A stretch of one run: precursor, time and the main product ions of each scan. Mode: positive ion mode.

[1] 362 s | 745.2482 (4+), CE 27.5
1958.550 254 / 1293.623 212 / 848.896 203 /
467.079 175 / 356.882 177 / 324.295 188 /
309.281 1000 / 243.003 135

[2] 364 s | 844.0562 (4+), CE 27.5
1595.125 88 / 1594.664 98 / 1047.374 89 /
855.463 83 / 785.475 157 / 661.484 146 /
645.705 74 / 401.304 60 / 378.647 61 /
310.284 158 / 309.279 1000 / 280.107 57

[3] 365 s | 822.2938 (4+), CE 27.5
1458.677 67 / 804.562 62 / 507.852 50 /
419.226 57 / 411.682 49 / 330.245 45 /
329.386 44 / 323.386 47 / 310.283 182 /
309.279 1000 / 283.175 47 / 258.927 53

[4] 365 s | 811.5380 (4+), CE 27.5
616.928 46 / 423.408 42 / 396.148 54 /
346.910 46 / 310.284 214 / 309.315 57 /
309.280 1000

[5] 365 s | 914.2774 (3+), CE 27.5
450.815 57 / 365.723 53 / 345.222 58 /
310.284 183 / 309.280 1000 / 307.263 62 /
283.175 79 / 231.469 50

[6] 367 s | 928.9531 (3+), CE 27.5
2075.445 93 / 1373.580 73 / 1196.888 64 /
867.762 73 / 680.828 65 / 367.528 51 /
346.346 51 / 310.284 161 / 309.279 1000 /
246.003 45

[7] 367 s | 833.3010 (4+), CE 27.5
2515.734 97 / 1903.908 87 / 1759.753 75 /
1287.496 93 / 695.347 74 / 615.201 66 /
608.870 68 / 556.160 82 / 377.054 71 /
310.284 156 / 309.280 1000

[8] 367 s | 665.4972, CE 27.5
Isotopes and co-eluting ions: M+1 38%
665.498 1000 / 409.256 181 / 384.459 70 /
292.880 65 / 115.862 67 / 91.967 67 /
91.950 284 / 83.103 73

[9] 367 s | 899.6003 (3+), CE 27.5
1596.716 110 / 1510.708 94 / 709.309 90 /
508.063 115 / 310.283 161 / 309.280 1000

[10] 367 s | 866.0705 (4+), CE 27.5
2189.003 230 / 1465.787 184 / 843.996 165 /
743.068 153 / 662.228 163 / 549.696 143 /
436.852 146 / 402.763 160 / 310.283 273 /
309.279 1000 / 281.497 136

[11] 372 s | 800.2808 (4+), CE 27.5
410.906 70 / 353.157 64 / 310.282 159 /
309.279 1000 / 284.138 49 / 280.581 53 /
268.049 52 / 247.245 56

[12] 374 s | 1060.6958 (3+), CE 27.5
460.591 118 / 445.900 123 / 400.856 112 /
310.282 228 / 309.278 1000 / 286.848 105 /
281.815 115 / 257.612 107 / 235.781 110

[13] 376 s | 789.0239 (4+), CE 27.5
2164.646 107 / 1904.668 99 / 1381.884 81 /
748.658 82 / 584.139 83 / 578.073 88 /
548.252 70 / 451.881 66 / 376.256 66 /
327.203 64 / 310.283 151 / 309.280 1000 /
252.473 57 / 228.810 77

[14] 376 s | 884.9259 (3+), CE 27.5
1045.258 118 / 571.777 99 / 570.516 111 /
384.890 95 / 382.278 88 / 310.283 101 /
309.279 1000 / 295.367 78 / 275.047 75 /
227.286 73 / 201.376 66 / 194.733 67

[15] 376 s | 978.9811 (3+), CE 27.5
2198.021 303 / 1818.670 267 / 585.709 208 /
453.441 245 / 309.279 1000 / 298.934 179 /
283.265 564 / 204.006 172

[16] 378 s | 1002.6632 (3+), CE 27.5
1964.492 48 / 886.402 40 / 775.950 45 /
310.283 171 / 309.280 1000 / 231.509 25 /
220.997 29

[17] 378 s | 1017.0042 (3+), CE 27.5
1651.981 81 / 1534.424 63 / 1130.427 68 /
1088.671 67 / 1058.563 68 / 1012.019 63 /
574.447 61 / 538.611 56 / 460.095 56 /
310.283 165 / 309.279 1000 / 289.372 50 /
288.553 49

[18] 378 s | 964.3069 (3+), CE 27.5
799.888 296 / 604.702 240 / 533.807 212 /
522.072 237 / 369.271 206 / 331.588 188 /
326.364 182 / 309.279 1000 / 283.263 451 /
245.944 178

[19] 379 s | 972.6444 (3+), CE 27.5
1262.661 38 / 550.606 28 / 425.980 30 /
353.302 32 / 310.283 149 / 309.315 57 /
309.280 1000 / 283.177 27 / 269.281 25 /
225.313 20 / 221.138 22

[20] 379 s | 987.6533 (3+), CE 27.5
1860.456 40 / 804.292 36 / 673.395 38 /
433.466 31 / 327.201 32 / 310.283 150 /
309.315 52 / 309.280 1000 / 283.176 32 /
251.453 26 / 214.447 23

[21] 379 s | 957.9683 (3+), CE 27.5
1897.770 35 / 1482.033 35 / 1128.830 34 /
571.526 30 / 371.228 33 / 310.282 188 /
309.315 52 / 309.279 1000 / 306.233 21 /
283.267 27 / 239.151 32

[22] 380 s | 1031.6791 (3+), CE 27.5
2746.859 80 / 2655.619 76 / 2261.012 77 /
1331.750 70 / 442.535 59 / 387.120 64 /
310.283 136 / 309.280 1000

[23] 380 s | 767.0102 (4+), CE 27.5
2890.264 188 / 1377.420 152 / 526.273 115 /
466.423 134 / 335.675 117 / 310.283 217 /
309.280 1000 / 212.833 87

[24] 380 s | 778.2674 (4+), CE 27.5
3016.323 150 / 2895.281 153 / 2505.268 154 /
629.769 123 / 310.284 174 / 309.280 1000

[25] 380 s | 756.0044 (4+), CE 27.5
1948.856 216 / 1449.187 211 / 1246.664 187 /
1082.674 172 / 1025.226 179 / 1020.863 220 /
974.630 195 / 964.448 175 / 958.761 158 /
310.286 180 / 309.279 1000 / 307.264 166 /
300.969 115 / 284.441 118

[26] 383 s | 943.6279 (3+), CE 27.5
1783.677 45 / 1229.306 37 / 310.282 164 /
309.279 1000 / 296.521 27 / 283.175 40 /
266.053 28 / 251.029 32 / 232.277 31 /
201.357 22

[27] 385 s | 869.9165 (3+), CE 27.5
1233.691 125 / 1200.438 120 / 844.351 112 /
481.051 105 / 310.282 145 / 309.280 1000 /
307.531 94 / 294.667 81 / 285.263 85 /
283.266 106 / 221.138 71 / 218.777 69 /
186.599 82

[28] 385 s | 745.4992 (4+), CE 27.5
2970.358 348 / 2692.919 343 / 2180.093 433 /
1238.309 302 / 724.699 340 / 679.909 276 /
659.204 305 / 422.369 305 / 422.311 253 /
317.125 272 / 310.281 361 / 309.280 1000 /
266.239 227 / 207.450 210

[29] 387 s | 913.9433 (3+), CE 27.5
560.050 48 / 558.776 42 / 545.381 46 /
375.205 50 / 372.639 38 / 347.196 38 /
310.285 173 / 309.314 45 / 309.280 1000 /
266.466 37 / 243.124 48 / 213.831 35

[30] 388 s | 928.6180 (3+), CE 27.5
743.471 33 / 447.979 28 / 415.541 29 /
310.283 139 / 309.280 1000 / 283.263 27 /
211.872 23

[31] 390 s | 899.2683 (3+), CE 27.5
2659.771 66 / 1233.738 57 / 1002.735 61 /
749.873 53 / 310.285 118 / 309.279 1000 /
209.877 33

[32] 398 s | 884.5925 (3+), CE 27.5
1460.118 91 / 1351.439 95 / 886.616 84 /
840.434 74 / 530.570 63 / 508.806 67 /
414.267 59 / 407.367 58 / 393.091 61 /
310.284 139 / 309.280 1000 / 287.245 67 /
253.301 52 / 246.791 52

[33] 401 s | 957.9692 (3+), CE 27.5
1833.448 103 / 986.663 84 / 755.911 84 /
602.717 100 / 602.627 94 / 559.382 93 /
310.283 138 / 309.280 1000 / 284.650 61 /
275.955 59 / 265.142 56 / 245.060 53

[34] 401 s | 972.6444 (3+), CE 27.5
2535.783 165 / 1364.659 137 / 1173.329 158 /
1094.036 150 / 1069.999 147 / 800.413 122 /
711.800 143 / 619.099 137 / 425.629 108 /
381.455 123 / 321.978 100 / 310.282 150 /
309.279 1000 / 199.824 110

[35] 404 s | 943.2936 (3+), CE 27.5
1634.721 133 / 740.943 99 / 577.040 94 /
559.323 91 / 451.283 89 / 438.384 93 /
310.285 163 / 309.280 1000 / 266.410 84 /
251.755 69

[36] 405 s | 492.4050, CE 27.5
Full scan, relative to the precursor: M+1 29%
327.091 501 / 252.992 500 / 91.954 1000 /
91.949 575

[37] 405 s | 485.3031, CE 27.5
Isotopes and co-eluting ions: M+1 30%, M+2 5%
479.204 416 / 354.879 393 / 270.937 443 /
108.131 332 / 91.949 1000

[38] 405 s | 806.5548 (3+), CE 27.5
439.541 68 / 340.383 56 / 309.280 259 /
228.092 50 / 184.074 1000

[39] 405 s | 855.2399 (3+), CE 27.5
1901.379 191 / 1828.513 188 / 1659.115 177 /
1301.816 189 / 1096.074 157 / 1034.832 201 /
849.477 179 / 573.489 173 / 415.722 150 /
310.284 208 / 309.280 1000 / 283.021 153 /
207.999 285 / 184.074 260

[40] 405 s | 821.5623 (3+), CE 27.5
950.097 115 / 762.481 152 / 638.488 145 /
467.523 90 / 310.283 156 / 309.279 1000 /
281.503 75 / 248.721 70 / 238.376 74 /
233.712 73 / 228.592 68 / 224.279 67 /
184.074 150

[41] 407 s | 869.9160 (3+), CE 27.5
1636.147 155 / 1111.599 151 / 511.869 109 /
365.575 108 / 336.891 92 / 310.282 199 /
309.280 1000 / 294.155 104 / 200.690 85 /
178.733 101

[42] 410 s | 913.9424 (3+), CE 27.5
1401.656 162 / 1017.814 141 / 696.763 113 /
516.484 116 / 350.996 105 / 336.990 95 /
310.285 175 / 309.279 1000 / 304.491 85 /
236.828 87

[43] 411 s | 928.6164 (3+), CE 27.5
2422.850 227 / 1148.000 175 / 1002.741 172 /
978.727 173 / 931.825 185 / 626.829 190 /
390.252 156 / 347.136 152 / 309.279 1000 /
246.819 119 / 218.021 101

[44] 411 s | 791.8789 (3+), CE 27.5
824.929 86 / 695.710 91 / 615.175 80 /
310.283 188 / 309.279 1000 / 257.809 75 /
184.075 79 / 178.448 47 / 177.112 56 /
171.853 47

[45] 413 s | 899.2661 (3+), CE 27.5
2482.574 197 / 831.615 141 / 812.434 260 /
748.556 114 / 532.343 129 / 447.655 105 /
310.285 168 / 309.280 1000

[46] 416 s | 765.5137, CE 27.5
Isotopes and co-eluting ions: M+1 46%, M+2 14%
697.524 225 / 648.182 76 / 638.454 738 /
533.115 79 / 514.460 1000 / 431.999 83 /
184.074 130 / 170.878 81 / 146.982 218 /
91.951 183 / 86.097 321

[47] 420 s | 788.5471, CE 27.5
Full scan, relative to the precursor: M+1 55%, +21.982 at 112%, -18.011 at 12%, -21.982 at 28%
774.443 92 / 729.739 76 / 502.260 166 /
184.074 326 / 174.133 95 / 171.162 82 /
148.004 1000 / 91.953 273 / 68.979 73

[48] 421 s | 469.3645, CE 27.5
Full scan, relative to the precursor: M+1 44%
469.366 1000 / 228.179 320 / 91.955 297 /
91.950 827 / 56.066 292

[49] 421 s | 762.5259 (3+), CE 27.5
2177.640 70 / 2100.928 93 / 1542.142 65 /
1525.058 84 / 1148.268 66 / 1048.250 68 /
677.004 55 / 583.594 68 / 516.524 59 /
481.235 139 / 391.320 52 / 310.285 161 /
309.280 1000 / 177.113 58

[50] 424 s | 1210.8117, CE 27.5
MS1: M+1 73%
987.298 46 / 442.940 39 / 259.170 1000 /
203.108 77 / 135.128 36 / 91.951 274 /
87.044 28 / 83.970 34

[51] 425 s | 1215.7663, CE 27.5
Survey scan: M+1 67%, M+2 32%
1215.776 1000 / 452.974 85 / 196.883 82 /
135.151 63 / 122.944 76 / 91.950 285

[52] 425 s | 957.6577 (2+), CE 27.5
1398.951 380 / 689.218 333 / 674.161 324 /
309.280 1000 / 307.265 377 / 156.004 196 /
147.280 199 / 138.770 219 / 133.086 344

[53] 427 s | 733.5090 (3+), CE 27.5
1429.068 92 / 1402.928 93 / 813.257 84 /
510.522 83 / 310.284 158 / 309.280 1000 /
292.884 67 / 283.265 79 / 221.380 67 /
199.868 59 / 184.073 107 / 177.111 66

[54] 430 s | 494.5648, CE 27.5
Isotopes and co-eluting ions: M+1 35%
494.567 1000 / 467.722 13 / 393.073 12 /
91.952 28 / 54.952 50

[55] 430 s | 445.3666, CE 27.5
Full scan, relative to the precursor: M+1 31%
193.086 259 / 170.068 355 / 91.953 1000 /
59.025 233

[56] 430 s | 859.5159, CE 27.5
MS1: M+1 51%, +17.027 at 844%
790.448 112 / 723.545 218 / 664.465 420 /
540.477 1000 / 375.667 132 / 216.844 110 /
146.982 133 / 91.951 449 / 86.097 279 /
68.070 98

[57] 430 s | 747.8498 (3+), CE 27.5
2033.640 40 / 927.745 37 / 858.923 40 /
776.517 36 / 710.335 34 / 439.586 34 /
385.446 28 / 359.030 31 / 310.284 150 /
309.315 49 / 309.279 1000 / 283.178 30 /
184.074 385 / 177.112 30

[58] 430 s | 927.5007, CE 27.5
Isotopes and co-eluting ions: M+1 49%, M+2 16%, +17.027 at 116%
723.543 433 / 664.470 864 / 586.917 142 /
540.477 1000 / 503.369 149 / 478.807 122 /
402.666 123 / 328.895 133 / 167.054 145 /
91.955 131 / 91.950 437 / 86.097 151

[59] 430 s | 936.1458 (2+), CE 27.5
700.987 256 / 405.269 204 / 376.984 196 /
309.278 1000 / 309.248 160 / 308.755 158 /
307.265 209 / 296.300 159 / 262.013 186 /
233.751 172 / 181.139 161 / 165.437 142 /
133.086 226

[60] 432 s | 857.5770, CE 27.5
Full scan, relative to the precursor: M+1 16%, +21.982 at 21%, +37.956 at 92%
541.878 51 / 373.738 57 / 347.706 54 /
318.102 51 / 306.814 47 / 186.079 183 /
185.078 224 / 184.074 1000 / 91.949 197 /
86.096 63

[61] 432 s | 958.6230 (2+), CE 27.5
1262.379 164 / 591.712 141 / 423.314 139 /
387.098 113 / 360.127 140 / 309.280 1000 /
276.469 121 / 259.945 115 / 177.113 175 /
164.296 100 / 159.750 131 / 133.086 330

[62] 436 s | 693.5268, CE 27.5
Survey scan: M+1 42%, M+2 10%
693.530 1000 / 595.401 61 / 568.200 62 /
409.259 123 / 387.880 69 / 317.895 67 /
282.927 62 / 273.900 60 / 166.162 65 /
114.152 61 / 103.082 61 / 91.951 237 /
90.062 60 / 77.058 61

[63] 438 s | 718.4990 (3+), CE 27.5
1901.013 102 / 1629.812 85 / 1410.594 95 /
861.479 82 / 726.246 79 / 664.458 82 /
550.387 68 / 310.284 272 / 309.279 1000 /
225.351 64 / 212.509 49 / 184.074 89 /
177.112 78 / 155.419 48

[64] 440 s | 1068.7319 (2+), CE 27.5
861.595 103 / 740.638 114 / 575.761 106 /
447.559 91 / 331.839 82 / 326.465 81 /
310.283 144 / 309.280 1000 / 207.081 84 /
204.578 71 / 194.999 71 / 187.154 64 /
184.073 115

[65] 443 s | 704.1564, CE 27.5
310.282 15 / 309.279 78 / 186.079 53 /
185.078 100 / 184.074 1000 / 166.030 10 /
133.086 27 / 125.000 12 / 91.954 24 /
91.948 22 / 89.060 48 / 87.044 13 /
86.097 44

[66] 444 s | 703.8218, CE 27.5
684.613 23 / 684.496 21 / 461.659 17 /
384.351 16 / 309.279 105 / 186.078 117 /
185.077 272 / 184.074 1000 / 133.087 19 /
91.955 30 / 91.949 54 / 89.060 41 /
86.097 60 / 58.909 15

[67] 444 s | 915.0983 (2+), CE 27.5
1757.024 190 / 619.477 168 / 478.505 152 /
460.489 131 / 331.097 130 / 310.283 189 /
309.279 1000 / 276.622 109 / 205.362 96 /
176.864 90 / 166.099 81 / 133.086 230

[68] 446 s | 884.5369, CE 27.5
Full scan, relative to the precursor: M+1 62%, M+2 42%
845.694 225 / 802.541 277 / 643.466 277 /
619.471 1000 / 472.978 234 / 358.199 207 /
312.718 190 / 309.282 242 / 146.982 619 /
91.950 914 / 86.097 280

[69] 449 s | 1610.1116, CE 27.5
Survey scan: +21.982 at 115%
1400.336 52 / 587.202 50 / 280.591 34 /
223.452 34 / 202.375 31 / 185.076 62 /
184.074 1000 / 146.982 42 / 125.000 41 /
122.778 25

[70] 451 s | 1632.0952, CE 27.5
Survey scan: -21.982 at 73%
1519.740 306 / 1487.873 345 / 1413.398 303 /
743.476 316 / 670.494 478 / 669.484 1000 /
620.479 592 / 619.475 606 / 535.816 264 /
375.766 240 / 322.214 222 / 257.419 190 /
188.443 191 / 146.982 536

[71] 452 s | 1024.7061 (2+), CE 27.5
1652.059 100 / 1144.564 76 / 753.526 79 /
752.526 72 / 728.192 72 / 660.841 72 /
416.947 56 / 349.771 54 / 311.298 54 /
310.283 170 / 309.280 1000 / 246.864 43 /
166.691 38 / 152.584 39

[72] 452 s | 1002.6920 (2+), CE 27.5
1771.399 94 / 1119.215 79 / 779.158 76 /
729.730 71 / 598.623 64 / 310.284 167 /
309.280 1000 / 270.531 51 / 194.574 41 /
189.451 44 / 184.074 45 / 177.111 48 /
167.190 41 / 160.561 43

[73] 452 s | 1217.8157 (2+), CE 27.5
1712.280 463 / 790.007 382 / 697.057 388 /
670.479 410 / 669.493 1000 / 625.283 356 /
619.478 733 / 285.026 338

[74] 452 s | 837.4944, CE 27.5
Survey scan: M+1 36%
693.435 364 / 569.457 820 / 457.716 333 /
260.781 315 / 184.074 408 / 146.982 871 /
91.955 660 / 91.949 1000 / 86.097 355 /
60.953 254

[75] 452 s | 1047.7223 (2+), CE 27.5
2043.445 184 / 1939.456 153 / 1438.062 140 /
864.243 135 / 524.856 120 / 354.401 119 /
341.246 116 / 310.284 388 / 309.279 1000 /
243.049 86

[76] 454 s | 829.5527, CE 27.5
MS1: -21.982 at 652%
770.478 68 / 695.971 36 / 646.492 676 /
645.482 142 / 624.505 84 / 557.463 36 /
236.148 35 / 184.074 880 / 146.982 1000 /
111.892 35 / 95.086 40 / 91.952 123 /
86.097 393 / 67.055 49

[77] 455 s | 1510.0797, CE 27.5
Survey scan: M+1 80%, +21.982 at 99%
795.273 178 / 569.461 200 / 184.074 1000 /
180.992 160 / 159.496 163 / 148.074 157 /
125.241 159 / 104.109 174

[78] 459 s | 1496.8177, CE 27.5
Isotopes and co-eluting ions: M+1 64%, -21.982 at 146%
1189.740 1000 / 683.097 67 / 645.495 82 /
185.078 91 / 184.074 912

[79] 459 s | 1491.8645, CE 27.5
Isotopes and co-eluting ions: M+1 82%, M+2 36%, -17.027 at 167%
1417.284 219 / 711.540 192 / 645.488 250 /
528.476 195 / 330.815 157 / 264.269 699 /
232.918 161 / 204.087 1000 / 186.077 460 /
184.074 171 / 146.982 235 / 144.065 204 /
138.056 183 / 126.055 327

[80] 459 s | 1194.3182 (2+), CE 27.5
1756.383 336 / 1101.250 282 / 829.558 382 /
828.562 531 / 779.546 361 / 778.544 578 /
769.484 398 / 719.466 532 / 646.490 718 /
645.487 1000 / 620.477 461 / 619.472 588 /
596.478 364 / 595.473 838

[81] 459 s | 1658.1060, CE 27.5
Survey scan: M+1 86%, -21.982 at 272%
828.549 503 / 769.473 277 / 705.256 261 /
669.488 884 / 646.491 376 / 645.489 1000 /
430.924 221 / 269.173 207 / 242.085 177 /
239.927 196 / 192.650 170 / 178.884 144 /
163.248 160 / 146.982 547

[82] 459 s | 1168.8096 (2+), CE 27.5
964.143 366 / 828.560 674 / 778.540 780 /
769.481 645 / 719.469 588 / 645.490 1000 /
619.473 452 / 617.110 379 / 596.477 494 /
595.472 901 / 569.459 530 / 221.750 250 /
204.186 219 / 199.157 234

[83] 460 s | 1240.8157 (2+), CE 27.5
1117.425 145 / 949.428 114 / 913.104 130 /
829.557 255 / 828.552 609 / 778.541 299 /
770.481 210 / 769.482 463 / 719.464 211 /
646.491 404 / 645.486 1000 / 595.473 305 /
465.238 109 / 300.720 97

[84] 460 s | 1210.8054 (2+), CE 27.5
948.096 790 / 645.488 1000 / 595.469 859 /
490.550 688 / 350.108 603 / 344.798 590 /
321.671 574

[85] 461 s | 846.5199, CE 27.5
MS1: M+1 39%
778.543 225 / 719.465 293 / 658.980 30 /
595.472 1000 / 573.488 278 / 465.242 46 /
168.971 24 / 164.955 57 / 162.957 89 /
146.982 951 / 91.954 146 / 91.947 43 /
86.097 395 / 61.943 21

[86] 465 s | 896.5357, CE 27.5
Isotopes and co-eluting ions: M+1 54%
828.553 124 / 769.480 257 / 645.487 1000 /
623.506 73 / 489.240 33 / 465.243 17 /
337.274 61 / 164.993 16 / 146.982 505 /
95.086 15 / 91.953 38 / 86.097 249 /
81.070 13 / 67.055 14

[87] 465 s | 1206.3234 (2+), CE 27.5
829.558 134 / 828.554 389 / 779.542 72 /
778.539 189 / 770.480 121 / 769.480 412 /
720.479 64 / 719.466 212 / 646.491 245 /
645.487 1000 / 623.510 65 / 596.477 86 /
595.472 367 / 573.488 70

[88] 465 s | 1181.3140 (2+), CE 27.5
829.563 111 / 828.553 363 / 779.546 229 /
778.537 552 / 770.492 85 / 769.481 333 /
720.472 164 / 719.465 557 / 646.493 225 /
645.489 770 / 596.473 375 / 595.473 1000 /
573.495 200 / 465.241 126

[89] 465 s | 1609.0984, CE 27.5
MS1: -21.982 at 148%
1569.729 88 / 828.556 268 / 769.479 336 /
646.490 193 / 645.487 1000 / 620.476 82 /
619.474 237 / 595.473 262 / 549.541 82 /
406.205 63 / 360.776 63 / 315.846 63 /
184.074 152 / 146.982 437

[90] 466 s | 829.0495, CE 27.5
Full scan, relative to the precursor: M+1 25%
769.478 115 / 646.488 147 / 645.487 961 /
623.505 92 / 489.241 35 / 347.729 27 /
337.276 91 / 166.153 27 / 146.982 1000 /
95.086 39 / 91.953 172 / 86.097 484 /
81.070 41 / 67.055 38

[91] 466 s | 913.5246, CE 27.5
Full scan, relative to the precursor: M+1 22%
828.554 180 / 769.475 239 / 645.488 1000 /
580.193 72 / 496.716 82 / 146.982 438 /
145.883 68 / 91.954 182 / 91.948 93 /
91.031 74 / 86.097 180 / 68.000 57

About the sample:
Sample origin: Mus musculus
Mass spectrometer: Thermo Q Exactive Orbitrap
Study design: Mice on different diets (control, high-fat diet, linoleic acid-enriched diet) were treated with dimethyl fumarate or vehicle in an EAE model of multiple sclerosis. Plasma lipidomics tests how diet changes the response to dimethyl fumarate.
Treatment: dimethyl fumarate
Medium: high-fat diet
Material: blood plasma
Sample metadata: diet: HFD; sample source: Plasma
Project: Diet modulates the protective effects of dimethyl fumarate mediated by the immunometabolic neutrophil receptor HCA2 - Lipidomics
